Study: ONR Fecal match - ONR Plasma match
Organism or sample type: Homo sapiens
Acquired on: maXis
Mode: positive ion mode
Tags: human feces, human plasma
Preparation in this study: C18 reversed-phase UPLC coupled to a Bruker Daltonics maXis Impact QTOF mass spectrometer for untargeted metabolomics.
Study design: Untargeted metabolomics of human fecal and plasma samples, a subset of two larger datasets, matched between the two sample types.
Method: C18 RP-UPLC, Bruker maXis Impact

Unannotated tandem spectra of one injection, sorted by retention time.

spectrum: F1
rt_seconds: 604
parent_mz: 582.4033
peaks:
  184.887: 8
  329.245: 3
  415.281: 6
  558.022: 3
  579.352: 4
  579.422: 11
  579.671: 13
  580.364: 4
  580.448: 4
  580.654: 4
  582.404: 100

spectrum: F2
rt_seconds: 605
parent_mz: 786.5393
peaks:
  123.041: 3
  197.092: 4
  209.079: 4
  227.128: 4
  745.170: 3
  767.553: 3
  783.572: 6
  784.534: 5
  786.541: 100

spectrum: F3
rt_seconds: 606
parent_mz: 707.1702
peaks:
  123.041: 1
  167.057: 1
  177.139: 1
  184.890: 1
  223.064: 4
  225.064: 1
  255.121: 1
  281.051: 2
  285.012: 3
  297.079: 1
  299.061: 2
  300.064: 2
  301.064: 2
  343.019: 1
  355.067: 2
  356.076: 2
  357.073: 5
  359.030: 2
  360.036: 3
  372.099: 1
  373.100: 1
  419.233: 1
  421.242: 2
  429.096: 1
  703.492: 2
  704.472: 3
  705.501: 4
  707.169: 100

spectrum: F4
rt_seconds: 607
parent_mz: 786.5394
peaks:
  223.097: 2
  284.818: 1
  342.778: 1
  423.234: 1
  477.351: 1
  615.438: 2
  783.530: 3
  784.503: 1
  786.541: 100

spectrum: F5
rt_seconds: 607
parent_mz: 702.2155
peaks:
  73.048: 10
  80.949: 7
  91.056: 8
  149.045: 12
  167.059: 7
  223.065: 47
  224.063: 8
  225.047: 17
  266.999: 15
  281.050: 19
  285.013: 24
  286.010: 12
  299.061: 27
  300.065: 13
  341.020: 14
  355.071: 100
  356.070: 31
  357.066: 14
  359.028: 40
  360.030: 10
  361.026: 12
  371.101: 35
  385.179: 8
  419.246: 8
  429.090: 17
  447.119: 7
  477.358: 11
  699.477: 18

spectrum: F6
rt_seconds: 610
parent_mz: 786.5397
peaks:
  117.091: 1
  181.086: 1
  195.105: 1
  233.180: 1
  284.818: 1
  400.736: 1
  488.342: 1
  505.338: 1
  563.374: 1
  737.508: 1
  783.189: 1
  783.562: 1
  783.603: 1
  784.556: 1
  786.539: 100

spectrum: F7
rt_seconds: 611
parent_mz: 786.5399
peaks:
  157.104: 1
  184.887: 1
  284.815: 1
  285.820: 1
  783.607: 1
  784.536: 1
  786.540: 100

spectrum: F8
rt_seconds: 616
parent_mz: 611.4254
peaks:
  80.946: 3
  184.887: 3
  233.190: 2
  283.267: 8
  323.149: 3
  331.150: 4
  423.364: 3
  453.266: 2
  609.350: 3
  609.425: 3
  611.423: 100

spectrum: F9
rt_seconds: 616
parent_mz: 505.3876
peaks:
  184.889: 8
  347.293: 4
  502.367: 4
  503.359: 11
  503.403: 6
  505.385: 100

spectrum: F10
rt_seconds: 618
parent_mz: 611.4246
peaks:
  237.111: 5
  283.261: 6
  284.817: 4
  295.153: 5
  331.141: 4
  463.295: 4
  608.441: 5
  609.303: 6
  609.408: 4
  611.425: 100

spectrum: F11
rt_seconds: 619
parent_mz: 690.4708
peaks:
  133.101: 3
  190.900: 4
  284.813: 3
  519.406: 2
  634.472: 2
  687.472: 7
  688.460: 4
  690.473: 100

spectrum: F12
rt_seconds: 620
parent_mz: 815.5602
peaks:
  99.081: 1
  311.146: 1
  813.513: 1
  815.561: 100

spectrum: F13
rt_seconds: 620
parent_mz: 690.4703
peaks:
  190.899: 4
  197.077: 3
  209.119: 3
  234.119: 3
  237.111: 4
  284.814: 4
  342.773: 3
  629.470: 3
  687.444: 6
  687.501: 7
  687.569: 3
  688.481: 4
  690.469: 100

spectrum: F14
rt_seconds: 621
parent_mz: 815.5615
peaks:
  123.041: 1
  175.132: 1
  235.160: 1
  284.816: 1
  295.157: 1
  447.284: 1
  505.345: 1
  546.637: 1
  656.419: 1
  679.460: 1
  737.500: 1
  813.542: 1
  815.560: 100

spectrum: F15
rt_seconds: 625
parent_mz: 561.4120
peaks:
  80.949: 3
  181.089: 4
  184.888: 6
  191.105: 4
  267.271: 4
  282.281: 12
  299.312: 4
  309.330: 4
  310.310: 15
  501.359: 4
  558.477: 4
  559.402: 16
  559.517: 9
  561.413: 100

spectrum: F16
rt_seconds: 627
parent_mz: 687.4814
peaks:
  109.103: 4
  181.085: 3
  190.902: 5
  195.097: 7
  223.098: 4
  237.110: 3
  277.147: 4
  284.814: 4
  405.224: 13
  406.230: 5
  437.206: 3
  493.393: 5
  515.374: 14
  516.378: 8
  629.420: 4
  684.456: 4
  685.434: 20
  687.478: 100

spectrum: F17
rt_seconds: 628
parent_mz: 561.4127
peaks:
  137.055: 3
  145.103: 4
  165.125: 3
  196.110: 4
  223.097: 3
  275.127: 5
  282.285: 11
  310.314: 10
  558.487: 3
  559.404: 17
  559.512: 14
  561.412: 100

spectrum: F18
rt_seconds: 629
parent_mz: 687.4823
peaks:
  123.042: 3
  155.104: 2
  179.108: 2
  195.102: 3
  196.104: 2
  197.080: 1
  197.126: 1
  401.228: 2
  405.225: 9
  406.232: 3
  493.388: 6
  515.373: 16
  516.374: 8
  517.382: 3
  629.416: 1
  684.966: 2
  685.347: 1
  685.437: 7
  685.514: 4
  687.480: 100

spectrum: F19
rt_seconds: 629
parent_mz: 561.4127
peaks:
  275.126: 6
  277.144: 3
  282.281: 4
  310.312: 8
  327.345: 2
  559.392: 11
  559.511: 10
  561.412: 100

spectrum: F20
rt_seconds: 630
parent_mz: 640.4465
peaks:
  181.083: 3
  184.890: 3
  235.135: 3
  283.266: 4
  284.268: 3
  301.142: 2
  311.297: 7
  369.198: 3
  383.169: 3
  411.367: 4
  637.467: 4
  638.616: 7
  640.449: 100

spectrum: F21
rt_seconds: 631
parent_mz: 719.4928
peaks:
  97.066: 3
  717.496: 13
  719.493: 100

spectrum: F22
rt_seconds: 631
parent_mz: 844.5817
peaks:
  175.134: 2
  844.583: 100

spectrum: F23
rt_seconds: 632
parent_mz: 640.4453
peaks:
  283.263: 13
  284.811: 4
  285.816: 4
  311.298: 7
  385.211: 4
  637.393: 4
  637.467: 4
  638.606: 6
  640.447: 100

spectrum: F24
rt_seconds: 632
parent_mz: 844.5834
peaks:
  447.297: 1
  575.256: 1
  842.580: 2
  844.579: 100

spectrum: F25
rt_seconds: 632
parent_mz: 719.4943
peaks:
  123.044: 4
  640.437: 3
  717.451: 4
  717.500: 14
  719.492: 100

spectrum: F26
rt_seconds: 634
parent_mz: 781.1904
peaks:
  80.949: 2
  181.084: 2
  205.046: 1
  223.063: 3
  255.122: 2
  281.052: 4
  283.048: 2
  284.816: 2
  285.010: 3
  287.009: 2
  299.064: 5
  300.069: 2
  342.774: 2
  343.017: 3
  355.071: 12
  356.071: 6
  357.068: 9
  358.070: 2
  359.030: 4
  359.071: 1
  360.027: 5
  361.030: 3
  371.101: 2
  373.105: 2
  429.095: 2
  430.084: 2
  779.549: 2
  781.189: 100

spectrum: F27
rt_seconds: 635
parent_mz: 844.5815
peaks:
  142.941: 1
  157.105: 1
  235.162: 1
  389.255: 1
  447.294: 1
  563.387: 1
  737.506: 1
  783.183: 1
  784.189: 1
  785.178: 1
  841.590: 1
  842.589: 1
  844.582: 100

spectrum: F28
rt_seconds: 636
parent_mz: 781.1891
peaks:
  80.949: 2
  123.042: 3
  167.054: 2
  223.062: 5
  224.063: 2
  225.047: 4
  281.052: 3
  283.052: 3
  284.815: 3
  287.013: 2
  299.062: 3
  300.066: 4
  301.059: 3
  343.011: 3
  343.770: 2
  355.068: 8
  356.073: 8
  357.067: 8
  358.070: 3
  359.026: 5
  361.029: 3
  371.106: 2
  373.098: 5
  431.087: 4
  639.452: 2
  777.548: 2
  779.532: 4
  781.188: 100

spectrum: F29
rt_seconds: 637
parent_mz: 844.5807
peaks:
  142.939: 1
  157.101: 1
  255.119: 1
  389.271: 1
  505.324: 1
  563.377: 1
  675.475: 1
  679.466: 1
  737.501: 1
  783.189: 1
  842.579: 1
  844.582: 100

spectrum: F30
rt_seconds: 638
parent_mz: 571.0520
peaks:
  137.061: 7
  164.921: 27
  181.084: 6
  197.074: 6
  342.775: 9
  429.349: 5
  571.052: 100

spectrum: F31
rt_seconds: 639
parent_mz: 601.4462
peaks:
  157.099: 1
  315.158: 2
  317.173: 40
  318.175: 4
  411.363: 100
  412.366: 29
  413.372: 4
  599.435: 1
  601.443: 13

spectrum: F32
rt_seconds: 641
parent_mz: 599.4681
peaks:
  81.073: 1
  317.172: 19
  318.175: 2
  411.364: 100
  412.366: 32
  413.372: 4

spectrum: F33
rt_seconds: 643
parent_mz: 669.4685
peaks:
  137.057: 2
  181.086: 3
  190.900: 3
  237.111: 4
  284.814: 4
  285.820: 3
  311.293: 6
  312.298: 4
  666.459: 3
  666.634: 3
  667.355: 2
  667.403: 3
  667.452: 4
  669.467: 100

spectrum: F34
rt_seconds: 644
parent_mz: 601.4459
peaks:
  123.043: 3
  197.078: 2
  233.118: 2
  265.101: 1
  267.123: 1
  315.157: 7
  317.173: 100
  318.177: 18
  319.186: 5
  320.188: 1
  411.364: 67
  412.366: 14
  413.370: 5
  433.306: 1
  483.251: 1
  545.423: 2
  599.430: 8
  599.483: 4
  601.443: 32

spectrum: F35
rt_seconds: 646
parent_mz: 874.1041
peaks:
  190.905: 2
  872.592: 7
  874.104: 100

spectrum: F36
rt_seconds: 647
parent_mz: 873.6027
peaks:
  80.950: 1
  117.089: 1
  223.092: 1
  505.340: 1
  563.374: 1
  679.453: 1
  873.602: 100

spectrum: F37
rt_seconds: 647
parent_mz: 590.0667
peaks:
  80.948: 5
  82.945: 3
  123.037: 2
  135.083: 2
  142.940: 7
  190.905: 3
  191.141: 3
  195.101: 4
  223.099: 2
  310.319: 2
  529.454: 3
  587.430: 3
  587.549: 18
  588.552: 9
  590.064: 100

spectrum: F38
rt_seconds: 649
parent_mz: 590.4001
peaks:
  123.083: 3
  137.057: 2
  142.939: 8
  303.157: 3
  334.242: 4
  447.287: 2
  587.380: 2
  587.486: 3
  587.549: 10
  588.452: 2
  588.553: 5
  590.398: 100

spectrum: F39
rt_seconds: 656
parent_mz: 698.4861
peaks:
  165.051: 4
  190.904: 13
  191.901: 4
  197.077: 5
  209.080: 7
  255.127: 8
  443.355: 4
  471.340: 16
  698.486: 100

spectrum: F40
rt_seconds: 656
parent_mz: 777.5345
peaks:
  299.059: 3
  471.341: 3
  757.004: 3
  774.528: 3
  775.559: 5
  777.535: 100

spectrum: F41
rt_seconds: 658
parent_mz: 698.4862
peaks:
  181.083: 4
  190.902: 16
  197.079: 4
  209.079: 4
  279.151: 4
  417.221: 10
  471.340: 11
  695.474: 6
  698.487: 100

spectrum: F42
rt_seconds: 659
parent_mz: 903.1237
peaks:
  901.610: 6
  903.124: 100

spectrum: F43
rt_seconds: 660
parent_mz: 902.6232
peaks:
  123.042: 2
  157.106: 2
  197.078: 2
  265.103: 3
  505.229: 2
  679.464: 2
  902.622: 100

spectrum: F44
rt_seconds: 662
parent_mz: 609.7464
peaks:
  95.085: 1
  123.041: 3
  181.083: 2
  197.076: 2
  209.075: 1
  237.109: 1
  280.265: 2
  293.140: 2
  308.290: 1
  323.109: 1
  355.072: 2
  606.430: 1
  607.297: 1
  607.416: 2
  607.491: 3
  609.745: 100

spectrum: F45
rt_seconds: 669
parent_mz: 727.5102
peaks:
  123.041: 5
  209.078: 4
  217.098: 4
  223.092: 3
  237.115: 4
  249.105: 3
  411.365: 3
  417.224: 4
  669.580: 3
  685.437: 18
  686.438: 10
  727.508: 100

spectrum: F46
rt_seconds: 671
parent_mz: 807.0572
peaks:
  233.119: 6
  295.156: 4
  807.056: 100

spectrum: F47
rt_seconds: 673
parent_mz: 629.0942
peaks:
  123.041: 4
  163.071: 2
  183.061: 3
  190.903: 3
  197.079: 2
  209.078: 3
  239.090: 2
  301.140: 2
  311.152: 2
  315.158: 6
  317.173: 60
  318.177: 10
  319.179: 4
  347.194: 2
  351.179: 3
  383.201: 2
  385.185: 2
  513.268: 2
  625.491: 3
  626.307: 2
  626.400: 2
  626.503: 3
  627.286: 2
  627.339: 2
  627.460: 6
  629.093: 100

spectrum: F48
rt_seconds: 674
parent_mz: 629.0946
peaks:
  111.118: 1
  123.040: 1
  195.100: 2
  209.079: 2
  237.112: 2
  251.125: 1
  252.132: 1
  255.121: 2
  265.105: 2
  315.157: 4
  317.130: 1
  317.174: 45
  318.179: 5
  319.192: 2
  325.161: 2
  329.153: 1
  345.201: 2
  375.248: 1
  409.270: 1
  438.283: 1
  447.293: 2
  585.536: 1
  626.424: 2
  627.324: 2
  627.394: 2
  627.472: 5
  627.531: 3
  629.095: 100

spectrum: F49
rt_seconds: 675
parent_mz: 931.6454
peaks:
  255.119: 2
  680.475: 3
  931.643: 100

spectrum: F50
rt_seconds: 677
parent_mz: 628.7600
peaks:
  107.968: 1
  121.059: 1
  123.042: 1
  177.090: 1
  181.082: 1
  190.902: 1
  195.100: 1
  291.163: 1
  295.114: 1
  313.164: 1
  317.173: 10
  319.189: 1
  347.226: 1
  447.283: 1
  563.381: 1
  621.422: 1
  625.304: 1
  625.502: 1
  626.298: 1
  626.405: 1
  626.507: 1
  628.760: 100

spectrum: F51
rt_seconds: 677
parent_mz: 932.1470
peaks:
  930.635: 2
  932.147: 100
